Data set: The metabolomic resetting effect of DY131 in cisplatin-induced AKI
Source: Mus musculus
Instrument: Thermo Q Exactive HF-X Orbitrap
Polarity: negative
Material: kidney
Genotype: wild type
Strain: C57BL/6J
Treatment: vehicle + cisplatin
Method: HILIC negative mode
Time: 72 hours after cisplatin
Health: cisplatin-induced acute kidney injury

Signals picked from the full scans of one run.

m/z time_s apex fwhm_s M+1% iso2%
266.957 454 1.0e5 7 - -
328.941 454 8.4e4 6 - -
168.990 455 8.1e4 8 - -
157.122 455 6.5e4 8 - -
384.984 455 4.4e4 7 - -
118.040 455 3.2e4 35 - -
540.052 456 2.0e5 4 - -
662.102 456 1.1e5 4 - -
261.001 456 1.0e5 14 - -
359.050 457 8.3e4 5 - -
370.960 457 5.6e4 8 - -
308.978 457 3.1e4 15 - -
122.975 457 3.0e4 15 - -
619.068 457 2.7e4 5 - -
280.236 457 2.3e4 12 - -
333.058 458 2.1e5 4 - -
254.958 458 1.4e5 6 - -
310.993 458 1.3e5 7 - -
535.037 458 7.0e4 3 - -
338.934 458 6.2e4 7 - -
102.018 458 3.3e4 14 - -
125.023 458 3.0e4 11 - -
246.985 458 2.7e4 9 - -
284.267 458 1.7e4 7 - -
278.967 459 1.3e5 8 - -
187.024 459 1.2e5 5 - -
143.034 459 7.0e4 5 - -
226.995 459 5.9e4 15 - -
336.024 459 3.8e4 6 - -
622.068 459 3.4e4 4 - -
311.979 459 2.7e4 4 - -
326.978 460 1.6e5 5 - -
214.012 460 5.9e4 5 - -
260.088 460 5.3e4 4 - -
368.999 460 3.8e4 4 - -
207.991 461 2.8e5 11 - -
383.012 461 8.3e4 4 - -
211.000 461 5.4e4 5 - -
618.084 461 5.0e4 6 - -
296.007 461 3.4e4 5 - -
163.024 461 1.5e4 14 - -
372.023 462 9.7e4 3 - -
613.138 462 8.1e4 4 - -
463.017 462 7.8e4 5 - -
495.042 462 6.7e4 4 - -
413.022 462 2.6e4 9 - -
158.909 462 2.4e4 17 - -
509.100 462 2.1e4 17 - -
256.045 463 7.3e4 5 - -
196.001 463 5.0e4 8 - -
280.060 463 3.7e4 5 - -
383.119 463 3.1e4 4 - -
195.050 463 2.8e4 13 - -
185.081 463 2.2e4 9 - -
250.012 463 1.4e4 7 - -
446.071 464 2.4e5 5 16 -
487.099 464 2.3e5 4 - -
547.119 464 1.5e5 4 - -
484.026 464 1.4e5 4 - -
520.119 464 1.1e5 5 - -
464.080 464 9.6e4 5 - -
367.027 464 5.6e4 9 - -
621.083 465 1.1e5 5 - -
210.028 465 6.8e4 4 - -
603.074 465 6.2e4 7 - -
325.033 465 6.1e4 6 - -
191.019 465 5.4e4 15 - -
312.855 465 4.5e4 13 - -
309.856 465 3.5e4 12 - -
310.854 465 3.3e4 15 - -
287.953 465 2.6e4 11 - -
396.054 465 2.1e4 4 - -
269.212 465 2.1e4 10 - -
311.855 465 1.8e4 10 - -
398.016 466 8.0e4 7 - -
243.038 466 5.2e4 5 - -
306.857 466 2.9e4 15 - -
330.996 466 2.5e4 11 - -
452.036 466 2.4e4 5 - -
314.857 466 1.8e4 13 - -
303.083 467 7.3e4 5 - -
587.029 467 3.0e4 6 - -
380.998 467 3.0e4 5 - -
376.978 467 2.0e4 6 - -
470.045 467 1.9e4 9 - -
244.022 468 9.4e4 10 - -
695.085 468 8.2e4 4 - -
184.985 468 7.6e4 4 - -
386.013 468 7.0e4 4 - -
369.022 468 6.8e4 5 - -
659.058 468 6.1e4 4 - -
455.046 468 5.7e4 6 - -
329.025 468 3.9e4 4 - -
415.989 468 3.5e4 12 - -
270.001 468 3.4e4 5 - -
160.910 468 2.4e4 13 - -
140.034 468 2.1e4 5 - -
253.217 468 2.0e4 10 - -
92.024 468 1.9e4 13 - -
127.896 468 1.3e4 16 - -
